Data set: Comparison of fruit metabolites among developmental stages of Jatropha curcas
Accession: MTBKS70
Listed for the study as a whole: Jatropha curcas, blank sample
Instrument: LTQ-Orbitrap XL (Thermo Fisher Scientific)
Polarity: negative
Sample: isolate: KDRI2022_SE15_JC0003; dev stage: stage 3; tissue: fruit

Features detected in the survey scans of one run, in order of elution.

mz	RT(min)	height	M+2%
854.206	25.90	4.4e5	-
725.066	25.90	2.6e5	53
133.014	25.90	2.5e5	-
568.092	25.90	8.2e4	-
543.071	25.90	8.2e4	-
181.060	25.96	2.2e5	-
395.110	26.02	1.9e5	-
577.467	26.02	7.1e4	-
555.222	26.08	7.9e4	-
493.228	26.17	3.3e5	-
225.066	26.17	2.3e5	-
225.056	26.17	1.7e5	-
179.052	26.17	1.3e5	-
131.035	26.20	5.0e5	-
491.212	26.20	1.1e5	-
577.503	26.20	6.7e4	-
805.327	26.23	1.1e5	-
402.025	26.23	9.8e4	-
227.065	26.26	5.5e5	-
411.165	26.26	1.3e5	-
267.071	26.26	1.2e5	-
469.228	26.28	1.9e5	-
135.030	26.28	9.6e4	-
530.160	26.28	8.2e4	-
199.069	26.28	7.6e4	-
594.237	26.31	9.2e4	-
308.124	26.31	9.0e4	-
601.227	26.31	7.4e4	-
467.095	26.31	6.6e4	-
281.106	26.34	1.5e5	-
489.269	26.34	1.4e5	-
465.098	26.34	1.0e5	-
225.057	26.37	2.2e5	-
810.216	26.40	1.3e5	-
497.084	26.40	1.2e5	-
225.050	26.40	7.8e4	-
225.065	26.43	1.9e5	-
299.186	26.43	8.3e4	-
114.028	26.43	8.3e4	-
493.227	26.49	2.3e5	-
384.078	26.55	2.3e5	-
1136.659	26.67	7.6e4	-
199.070	26.79	7.6e4	-
569.073	26.82	2.6e5	-
495.149	26.82	2.0e5	-
208.063	26.82	1.6e5	-
493.228	26.88	3.7e5	-
381.014	26.88	1.3e5	-
287.055	26.88	1.2e5	-
1135.655	26.90	9.1e4	-
225.066	26.99	1.7e5	-
179.052	27.20	9.6e4	-
350.108	27.26	6.8e4	-
833.356	27.35	1.4e5	-
227.128	27.35	7.6e4	-
225.055	27.41	9.0e4	-
225.057	27.44	2.6e5	-
585.232	27.50	1.6e5	-
375.201	27.50	1.3e5	-
631.238	27.53	1.2e5	-
147.030	27.53	9.0e4	-
209.055	27.55	1.2e5	-
105.019	27.55	6.8e4	-
264.967	27.58	5.4e5	-
266.964	27.58	3.7e5	-
223.046	27.58	3.4e5	-
177.040	27.58	3.0e5	-
225.067	27.58	1.3e5	-
197.022	27.58	8.4e4	-
257.175	27.58	8.4e4	-
144.992	27.58	7.2e4	-
195.051	27.58	7.2e4	-
112.985	27.61	1.6e5	-
225.052	27.61	7.0e4	-
403.018	27.70	8.8e4	-
225.057	27.79	2.4e5	-
388.212	27.79	1.2e5	-
649.364	27.85	7.6e4	-
225.057	27.97	1.5e5	-
179.053	27.97	1.2e5	-
613.118	28.00	7.2e4	-
483.243	28.03	1.1e5	-
448.254	28.06	7.0e4	-
225.069	28.09	6.6e4	-
199.060	28.12	7.0e4	-
631.237	28.12	6.8e4	-
199.063	28.18	8.4e4	-
447.250	28.23	2.8e5	-
253.056	28.26	5.2e5	-
189.040	28.26	6.6e4	-
225.056	28.29	1.8e5	-
179.059	28.32	1.3e5	-
483.243	28.38	3.0e5	-
657.108	28.41	3.5e5	-
1323.648	28.50	6.8e4	-
179.051	28.56	8.6e4	-
179.062	28.56	8.2e4	-
179.052	28.59	1.0e5	-
465.188	28.59	8.9e4	-
475.044	28.62	7.5e4	-
225.065	28.74	2.6e5	-
199.063	28.77	7.2e4	-
225.054	28.83	9.5e4	-
179.050	28.83	6.7e4	-
225.057	28.86	1.9e5	-
179.052	28.91	8.7e4	-
129.019	28.94	9.4e4	-
571.070	28.97	1.9e5	-
285.040	29.00	2.0e5	-
102.028	29.09	9.1e4	-
572.290	29.15	6.6e4	-
765.128	29.15	6.6e4	-
699.217	29.24	8.3e4	-
179.052	29.27	1.2e5	-
350.097	29.33	2.5e5	-
571.287	29.36	2.1e5	-
577.545	29.42	6.6e4	-
225.057	29.51	1.6e5	-
459.222	29.54	9.1e4	-
1099.677	29.68	6.6e4	-
179.051	29.71	7.6e4	-
225.057	29.74	1.4e5	-
179.053	29.74	1.3e5	-
208.063	29.77	1.6e5	-
655.440	29.77	1.1e5	-
1148.693	29.77	7.1e4	-
229.144	29.97	1.2e5	-
547.185	30.00	7.6e5	69
390.212	30.00	4.8e5	-
211.134	30.00	1.8e5	-
395.204	30.00	1.2e5	-
1157.543	30.00	9.5e4	-
941.611	30.00	9.3e4	-
551.180	30.03	7.6e4	-
479.227	30.06	1.1e5	-
476.277	30.06	9.7e4	-
149.045	30.14	4.5e5	-
225.058	30.17	3.6e5	-
225.056	30.17	1.5e5	-
179.052	30.26	1.6e5	-
199.065	30.29	7.5e4	-
114.028	30.32	1.0e5	-
225.065	30.38	1.5e5	-
411.097	30.38	1.1e5	-
629.131	30.38	8.5e4	-
535.274	30.38	8.4e4	-
570.067	30.41	6.7e5	-
1259.269	30.44	8.0e4	-
438.930	30.59	5.5e5	-
401.021	30.59	5.0e5	-
442.924	30.59	3.6e5	-
217.029	30.59	2.8e5	-
835.352	30.59	8.4e4	-
225.054	30.62	8.9e4	-
131.035	30.65	5.6e5	-
179.052	30.68	6.6e4	-
968.380	30.71	3.1e5	27
225.057	30.71	1.3e5	-
995.398	30.71	8.7e4	-
1281.512	30.74	2.9e5	25
1152.372	30.74	2.0e5	76
199.058	30.74	6.7e4	-
423.002	30.88	1.3e5	-
225.069	30.91	7.6e4	-
199.061	30.97	7.7e4	-
479.227	31.00	2.7e5	-
225.066	31.03	1.6e5	-
350.109	31.03	7.2e4	-
423.250	31.12	2.1e5	-
225.054	31.12	1.1e5	-
1321.646	31.27	1.7e5	-
678.341	31.30	4.3e5	-
551.198	31.30	1.4e5	-
659.472	31.30	1.2e5	-
367.206	31.30	8.5e4	-
435.241	31.30	7.0e4	-
509.295	31.33	2.7e5	-
549.201	31.33	2.2e5	-
365.209	31.33	2.2e5	-
392.228	31.33	1.4e5	-
763.474	31.33	1.3e5	-
199.059	31.44	8.2e4	-
441.931	31.50	1.3e5	-
225.067	31.50	7.6e4	-
225.057	31.53	1.5e5	-
209.118	31.59	1.2e5	-
699.217	31.59	8.1e4	-
590.052	31.59	7.2e4	-
227.128	31.62	6.9e4	-
179.051	31.65	7.5e4	-
363.180	31.68	1.0e5	-
327.217	31.71	3.9e5	-
152.996	31.71	3.4e5	-
242.175	31.71	1.4e5	-
144.038	31.71	7.1e4	-
435.241	31.74	1.6e5	-
225.057	31.77	1.2e5	-
614.301	31.77	8.9e4	-
613.298	31.85	3.0e5	-
783.347	31.85	2.1e5	-
782.343	32.00	4.2e5	-
867.477	32.00	1.2e5	-
654.207	32.00	6.8e4	-
179.051	32.06	7.7e4	-
479.240	32.09	1.1e5	-
653.203	32.14	1.9e5	-
655.200	32.17	1.3e5	-
435.242	32.20	1.4e5	-
1263.561	32.29	1.0e5	-
225.065	32.49	1.4e5	-
443.928	32.49	7.4e4	-
698.213	32.55	4.3e5	-
660.396	32.55	2.8e5	-
179.052	32.61	1.0e5	-
199.056	32.70	7.2e4	-
877.329	32.82	1.3e5	-
225.057	32.88	1.2e5	-
435.241	32.88	9.2e4	-
325.201	32.93	1.1e5	-
444.921	32.96	9.5e4	-
699.217	32.96	8.8e4	-
387.114	32.99	7.1e4	-
199.056	32.99	6.7e4	-
199.058	33.08	6.6e4	-
445.198	33.17	7.4e4	-
225.057	33.32	1.3e5	-
179.052	33.35	1.1e5	-
199.058	33.41	7.3e4	-
327.217	33.49	7.5e4	-
199.058	33.58	8.0e4	-
225.068	33.61	7.8e4	-
507.271	33.76	6.1e5	-
577.113	33.85	7.0e4	-
561.201	33.97	7.4e4	-
521.295	33.99	7.2e4	-
179.051	34.02	7.1e4	-
304.112	34.23	3.6e5	-
1322.648	34.23	1.4e5	-
199.058	34.23	8.1e4	-
179.052	34.26	9.6e4	-
540.329	34.26	7.0e4	-
1146.687	34.29	5.1e5	-
876.327	34.29	4.2e5	-
1052.287	34.29	7.6e4	-
1449.790	34.32	2.7e5	-
1320.650	34.32	1.7e5	-
327.217	34.38	1.0e5	-
225.065	34.44	2.2e5	-
225.056	34.44	9.9e4	-
448.254	34.44	6.7e4	-
199.059	34.47	7.7e4	-
343.045	34.52	3.7e5	-
347.186	34.52	1.9e5	-
199.061	34.52	7.5e4	-
447.250	34.55	2.5e5	-
865.295	34.58	1.6e5	-
1051.283	34.61	1.4e5	-
1178.427	34.73	6.7e5	-
161.960	34.73	1.9e5	-
661.398	34.73	9.0e4	-
1049.287	34.76	2.3e5	-
719.192	34.76	9.8e4	-
431.219	34.76	8.4e4	-
699.205	34.79	1.1e5	-
1180.433	34.94	1.5e5	-
416.089	34.99	1.0e5	-
1145.683	35.02	7.5e5	-
577.131	35.02	7.1e4	-
962.496	35.05	2.3e5	-
208.063	35.08	1.9e5	-
330.979	35.11	2.8e5	-
394.975	35.14	3.8e5	-
225.067	35.14	1.0e5	-
350.109	35.14	7.8e4	-
1450.792	35.17	1.4e5	-
343.248	35.46	3.2e5	-
193.035	35.46	1.4e5	-
225.057	35.49	1.3e5	-
179.052	35.49	1.1e5	-
1099.674	35.58	6.6e4	-
1448.787	35.64	3.0e5	-
699.217	35.64	1.0e5	-
1147.690	35.70	2.1e5	-
613.297	35.70	1.0e5	-
653.203	35.70	8.3e4	-
1050.290	35.73	1.1e5	-
782.343	35.76	1.4e5	-
687.576	35.79	9.8e4	-
179.060	35.82	7.1e4	-
562.313	35.88	3.6e5	-
1323.649	35.88	6.8e4	-
749.531	35.96	3.6e5	-
963.499	35.96	1.3e5	-
222.956	36.02	5.7e5	-
225.057	36.02	1.1e5	-
834.359	36.02	8.4e4	-
655.200	36.02	6.7e4	-
191.056	36.17	4.0e5	-
835.352	36.23	1.0e5	-
325.183	36.23	7.6e4	-
1319.647	36.26	1.9e5	-
745.500	36.26	8.9e4	-
337.205	36.26	7.4e4	-
309.206	36.29	6.7e5	-
291.196	36.29	1.4e5	-
179.053	36.29	1.1e5	-
159.030	36.29	7.4e4	-
658.315	36.29	6.6e4	-
719.485	36.32	2.0e5	-
199.060	36.32	8.2e4	-
1109.600	36.41	1.1e5	-
397.134	36.41	8.2e4	-
738.354	36.41	7.3e4	-
576.984	36.41	7.3e4	-
1024.466	36.44	6.5e5	19
675.358	36.44	4.6e5	-
711.334	36.44	4.6e5	24
895.326	36.44	3.8e5	64
1397.730	36.44	1.2e5	-
789.350	36.44	7.1e4	-
161.960	36.47	1.6e5	-
750.535	36.50	1.4e5	-
776.551	36.55	6.9e4	-
720.488	36.58	9.0e4	-
199.062	36.58	8.4e4	-
225.066	36.58	7.5e4	-
407.219	36.64	8.1e4	-
305.115	36.70	6.8e4	-
431.134	36.72	1.9e5	-
852.257	36.72	1.2e5	-
475.034	36.72	1.0e5	-
539.125	36.75	3.7e5	33
297.076	36.75	2.3e5	-
251.076	36.75	2.1e5	-
314.066	36.75	1.4e5	-
685.313	36.75	8.9e4	-
723.118	36.78	1.8e5	74
545.253	36.78	1.2e5	-
236.105	36.81	8.0e4	-
461.217	36.81	7.5e4	-
775.547	36.86	1.4e5	-
830.488	36.92	1.4e5	-
1200.731	36.92	1.3e5	-
1059.668	36.92	1.3e5	-
895.453	36.92	7.6e4	-
765.508	36.95	3.1e5	-
879.479	36.95	2.0e5	-
722.434	36.95	1.7e5	-
765.539	36.95	9.6e4	-
855.482	36.95	9.0e4	-
765.411	36.95	7.0e4	-
855.518	36.98	1.1e5	-
765.434	36.98	1.1e5	-
765.528	36.98	1.0e5	-
765.557	36.98	7.4e4	-
811.441	36.98	6.7e4	-
175.332	37.01	9.3e4	-
841.502	37.01	8.2e4	-
175.444	37.01	7.5e4	-
899.508	37.03	1.7e5	-
765.441	37.03	1.2e5	-
811.454	37.03	1.1e5	-
765.573	37.03	6.8e4	-
765.563	37.03	6.8e4	-
765.464	37.09	5.2e5	-
1199.729	37.09	1.8e5	-
863.452	37.09	7.7e4	-
1487.857	37.12	1.2e5	-
1024.466	37.15	1.4e5	-
675.359	37.15	1.3e5	-
711.335	37.15	9.4e4	-
895.327	37.18	8.2e4	-
897.324	37.18	7.5e4	-
199.065	37.21	7.1e4	-
309.206	37.24	6.5e5	-
434.238	37.30	1.7e5	-
835.352	37.30	9.8e4	-
199.062	37.30	7.3e4	-
951.072	37.33	8.1e4	-
876.327	37.42	4.2e5	-
217.029	37.42	1.0e5	-
394.107	37.47	5.7e5	-
399.024	37.47	4.6e5	-
442.924	37.47	3.4e5	-
135.030	37.47	8.6e4	-
531.279	37.47	8.1e4	-
440.927	37.50	7.0e5	-
208.063	37.50	2.0e5	-
540.329	37.59	5.8e5	-
566.344	37.62	2.5e5	-
225.056	37.62	9.0e4	-
1148.693	37.71	7.3e4	-
309.206	37.74	5.8e5	-
441.931	37.77	1.3e5	-
215.032	37.80	3.4e5	-
129.019	37.80	8.3e4	-
577.198	37.80	6.7e4	-
179.052	37.86	9.7e4	-
225.057	37.86	9.1e4	-
949.530	37.88	5.3e5	14
